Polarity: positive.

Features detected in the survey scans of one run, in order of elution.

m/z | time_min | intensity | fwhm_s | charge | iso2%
751.522 | 15.12 | 3.4e1 | 9 | - | -
453.408 | 15.13 | 7.2e1 | 6 | - | -
408.352 | 15.13 | 5.1e1 | 8 | - | -
407.334 | 15.13 | 4.6e1 | 5 | - | -
747.564 | 15.13 | 3.3e1 | 8 | - | -
570.457 | 15.14 | 1.3e2 | 21 | - | -
450.390 | 15.14 | 5.6e1 | 8 | - | -
560.514 | 15.14 | 5.5e1 | 5 | - | -
410.348 | 15.14 | 9.3e1 | 23 | - | -
530.463 | 15.14 | 8.7e1 | 14 | - | -
562.512 | 15.14 | 6.9e1 | 11 | - | -
501.401 | 15.14 | 6.2e1 | 9 | - | -
516.435 | 15.14 | 6.2e1 | 7 | - | -
142.990 | 15.14 | 6.0e1 | 26 | - | -
620.599 | 15.14 | 5.5e1 | 8 | - | -
574.518 | 15.14 | 5.5e1 | 8 | - | -
596.608 | 15.14 | 4.8e1 | 10 | - | -
425.368 | 15.14 | 4.3e1 | 4 | - | -
674.639 | 15.14 | 3.4e1 | 6 | - | -
438.381 | 15.15 | 8.6e1 | 18 | - | -
512.411 | 15.15 | 8.5e1 | 6 | - | -
615.498 | 15.15 | 7.4e1 | 10 | - | -
489.397 | 15.15 | 6.7e1 | 4 | - | -
547.490 | 15.15 | 5.6e1 | 14 | - | -
557.462 | 15.15 | 5.5e1 | 9 | - | -
439.388 | 15.15 | 5.3e1 | 8 | - | -
101.010 | 15.15 | 4.9e1 | 38 | - | -
646.618 | 15.15 | 4.4e1 | 7 | - | -
454.397 | 15.16 | 1.3e2 | 7 | - | -
529.441 | 15.16 | 1.1e2 | 6 | - | -
452.399 | 15.16 | 9.6e1 | 7 | - | -
542.442 | 15.16 | 8.8e1 | 17 | - | -
463.389 | 15.16 | 7.7e1 | 11 | - | -
245.876 | 15.16 | 6.9e1 | 5 | - | -
561.504 | 15.16 | 6.8e1 | 8 | - | -
467.429 | 15.16 | 6.5e1 | 3 | - | -
636.632 | 15.16 | 6.5e1 | 5 | - | -
433.348 | 15.16 | 6.3e1 | 16 | - | -
111.279 | 15.16 | 5.2e1 | 21 | - | -
484.486 | 15.16 | 5.1e1 | 9 | - | -
151.949 | 15.16 | 4.6e1 | 4 | - | -
354.291 | 15.16 | 3.9e1 | 6 | - | -
393.304 | 15.16 | 3.3e1 | 2 | - | -
141.983 | 15.17 | 1.6e2 | 25 | - | -
554.447 | 15.17 | 6.5e1 | 5 | - | -
102.508 | 15.17 | 6.0e1 | 28 | - | -
525.501 | 15.17 | 4.7e1 | 9 | - | -
149.026 | 15.17 | 4.4e1 | 6 | - | -
514.423 | 15.17 | 4.4e1 | 13 | - | -
605.578 | 15.17 | 4.1e1 | 8 | - | -
500.400 | 15.17 | 3.5e1 | 7 | - | -
243.884 | 15.18 | 1.1e2 | 20 | - | -
616.470 | 15.18 | 7.3e1 | 6 | - | -
421.351 | 15.18 | 7.2e1 | 6 | - | -
659.509 | 15.18 | 5.1e1 | 7 | - | -
422.369 | 15.18 | 4.9e1 | 6 | - | -
468.444 | 15.19 | 1.1e2 | 9 | - | -
112.518 | 15.19 | 1.1e2 | 49 | - | -
546.486 | 15.19 | 8.6e1 | 6 | - | -
435.364 | 15.19 | 7.9e1 | 16 | - | -
516.446 | 15.19 | 6.9e1 | 14 | - | -
566.557 | 15.19 | 6.9e1 | 6 | - | -
559.481 | 15.19 | 4.4e1 | 5 | - | -
804.586 | 15.19 | 3.6e1 | 3 | - | -
486.378 | 15.19 | 3.5e1 | 5 | - | -
182.961 | 15.20 | 1.4e2 | 56 | - | -
570.465 | 15.20 | 1.3e2 | 12 | - | -
113.016 | 15.20 | 1.1e2 | 46 | - | -
100.011 | 15.20 | 9.9e1 | 38 | - | -
495.455 | 15.20 | 8.4e1 | 11 | - | -
335.272 | 15.20 | 7.6e1 | 24 | - | -
576.530 | 15.20 | 6.7e1 | 8 | - | -
543.451 | 15.20 | 6.3e1 | 5 | - | -
379.303 | 15.20 | 5.8e1 | 14 | - | -
286.905 | 15.20 | 4.9e1 | 10 | - | -
411.363 | 15.20 | 4.7e1 | 5 | - | -
644.481 | 15.20 | 4.3e1 | 5 | - | -
638.641 | 15.20 | 4.1e1 | 3 | - | -
313.246 | 15.20 | 3.9e1 | 5 | - | -
399.329 | 15.20 | 3.7e1 | 5 | - | -
167.982 | 15.20 | 3.5e1 | 8 | - | -
256.915 | 15.20 | 3.5e1 | 6 | - | -
646.625 | 15.20 | 4.6e1 | 4 | - | -
572.451 | 15.21 | 1.2e2 | 6 | - | -
536.504 | 15.21 | 9.5e1 | 8 | - | -
507.457 | 15.21 | 8.3e1 | 4 | - | -
498.398 | 15.21 | 8.0e1 | 4 | - | -
628.500 | 15.21 | 7.5e1 | 5 | - | -
618.593 | 15.21 | 6.6e1 | 4 | - | -
716.544 | 15.21 | 5.6e1 | 10 | - | -
555.451 | 15.21 | 5.5e1 | 5 | - | -
541.438 | 15.21 | 5.0e1 | 7 | - | -
533.360 | 15.21 | 3.6e1 | 8 | - | -
676.652 | 15.21 | 3.3e1 | 11 | - | -
485.383 | 15.22 | 7.3e1 | 4 | - | -
451.384 | 15.22 | 6.4e1 | 6 | - | -
544.471 | 15.22 | 6.3e1 | 6 | - | -
511.497 | 15.22 | 5.6e1 | 9 | - | -
429.317 | 15.22 | 3.9e1 | 3 | - | -
614.488 | 15.23 | 1.3e2 | 14 | - | -
477.404 | 15.23 | 8.3e1 | 9 | - | -
534.494 | 15.24 | 1.2e2 | 14 | - | -
532.472 | 15.24 | 1.0e2 | 19 | - | -
538.520 | 15.24 | 8.4e1 | 8 | - | -
622.611 | 15.24 | 6.8e1 | 9 | - | -
634.620 | 15.24 | 5.8e1 | 11 | - | -
537.502 | 15.24 | 5.3e1 | 15 | - | -
654.579 | 15.24 | 3.8e1 | 6 | - | -
381.208 | 15.24 | 3.6e1 | 6 | - | -
482.459 | 15.25 | 1.1e2 | 4 | - | -
284.909 | 15.25 | 9.0e1 | 12 | - | -
465.404 | 15.25 | 8.3e1 | 14 | - | -
503.424 | 15.25 | 8.0e1 | 15 | - | -
527.422 | 15.25 | 8.0e1 | 2 | - | -
560.512 | 15.25 | 7.3e1 | 5 | - | -
566.545 | 15.25 | 7.3e1 | 11 | - | -
672.520 | 15.25 | 6.5e1 | 4 | - | -
453.782 | 15.25 | 6.0e1 | 8 | - | -
589.540 | 15.25 | 4.0e1 | 3 | - | -
313.902 | 15.25 | 3.8e1 | 14 | - | -
490.423 | 15.25 | 8.8e1 | 10 | - | -
546.497 | 15.25 | 7.2e1 | 5 | - | -
451.389 | 15.25 | 6.7e1 | 2 | - | -
575.416 | 15.25 | 4.4e1 | 7 | - | -
153.952 | 15.25 | 4.1e1 | 14 | - | -
568.475 | 15.25 | 4.0e1 | 3 | - | -
747.554 | 15.25 | 3.5e1 | 5 | - | -
471.458 | 15.25 | 3.3e1 | 3 | - | -
608.588 | 15.26 | 7.6e1 | 8 | - | -
437.369 | 15.26 | 7.5e1 | 3 | - | -
487.382 | 15.26 | 7.1e1 | 4 | - | -
436.374 | 15.26 | 5.7e1 | 7 | - | -
397.333 | 15.26 | 5.1e1 | 7 | - | -
291.252 | 15.26 | 3.5e1 | 5 | - | -
493.444 | 15.27 | 9.9e1 | 19 | - | -
545.466 | 15.27 | 7.4e1 | 10 | - | -
501.407 | 15.27 | 6.1e1 | 5 | - | -
101.508 | 15.27 | 5.7e1 | 40 | - | -
462.385 | 15.27 | 5.6e1 | 11 | - | -
142.993 | 15.27 | 5.6e1 | 9 | - | -
584.480 | 15.28 | 9.7e1 | 7 | - | -
144.985 | 15.28 | 8.7e1 | 6 | - | -
463.390 | 15.28 | 8.0e1 | 6 | - | -
494.807 | 15.28 | 6.2e1 | 26 | - | -
514.418 | 15.28 | 5.6e1 | 7 | - | -
425.368 | 15.28 | 5.3e1 | 5 | - | -
393.311 | 15.28 | 3.8e1 | 12 | - | -
730.571 | 15.28 | 3.5e1 | 5 | - | -
158.967 | 15.28 | 3.5e1 | 5 | - | -
556.442 | 15.29 | 8.5e1 | 5 | - | -
422.353 | 15.29 | 5.6e1 | 3 | - | -
660.635 | 15.29 | 4.5e1 | 7 | - | -
474.395 | 15.29 | 4.2e1 | 3 | - | -
354.286 | 15.29 | 3.7e1 | 4 | - | -
449.380 | 15.30 | 8.2e1 | 7 | - | -
335.277 | 15.30 | 7.1e1 | 6 | - | -
602.558 | 15.30 | 6.6e1 | 5 | - | -
453.778 | 15.30 | 5.7e1 | 2 | - | -
448.370 | 15.30 | 5.4e1 | 5 | - | -
383.219 | 15.30 | 5.2e1 | 16 | - | -
686.551 | 15.30 | 4.9e1 | 4 | - | -
434.360 | 15.30 | 4.2e1 | 5 | - | -
662.644 | 15.30 | 4.2e1 | 6 | - | -
256.914 | 15.30 | 4.1e1 | 12 | - | -
660.499 | 15.30 | 4.0e1 | 4 | - | -
472.366 | 15.30 | 3.4e1 | 8 | - | -
284.911 | 15.31 | 9.4e1 | 4 | - | -
498.391 | 15.31 | 8.6e1 | 4 | - | -
470.465 | 15.31 | 6.8e1 | 11 | - | -
574.525 | 15.31 | 6.6e1 | 7 | - | -
245.879 | 15.31 | 6.1e1 | 13 | - | -
595.498 | 15.31 | 4.9e1 | 5 | - | -
420.351 | 15.31 | 4.4e1 | 9 | - | -
243.882 | 15.31 | 1.2e2 | 7 | - | -
466.417 | 15.31 | 1.2e2 | 14 | - | -
505.444 | 15.31 | 9.0e1 | 8 | - | -
223.987 | 15.31 | 8.6e1 | 24 | - | -
516.436 | 15.31 | 7.4e1 | 8 | - | -
459.356 | 15.31 | 7.3e1 | 8 | - | -
498.492 | 15.31 | 6.4e1 | 15 | - | -
716.542 | 15.31 | 5.8e1 | 8 | - | -
149.023 | 15.31 | 5.4e1 | 28 | - | -
595.488 | 15.31 | 4.4e1 | 6 | - | -
114.015 | 15.31 | 4.3e1 | 29 | - | -
291.247 | 15.31 | 3.9e1 | 3 | - | -
338.338 | 15.31 | 3.8e1 | 7 | - | -
531.451 | 15.32 | 1.1e2 | 3 | - | -
518.455 | 15.32 | 9.6e1 | 11 | - | -
445.323 | 15.32 | 9.5e1 | 7 | - | -
566.543 | 15.32 | 8.8e1 | 4 | - | -
560.500 | 15.32 | 8.7e1 | 8 | - | -
559.482 | 15.32 | 7.4e1 | 9 | - | -
165.991 | 15.32 | 6.8e1 | 26 | - | -
145.956 | 15.32 | 6.7e1 | 42 | - | -
407.330 | 15.32 | 6.2e1 | 16 | - | -
117.961 | 15.32 | 4.2e1 | 32 | - | -
156.991 | 15.32 | 4.2e1 | 28 | - | -
760.570 | 15.32 | 3.9e1 | 6 | - | -
111.325 | 15.32 | 3.5e1 | 18 | - | -
186.980 | 15.33 | 1.1e2 | 57 | - | -
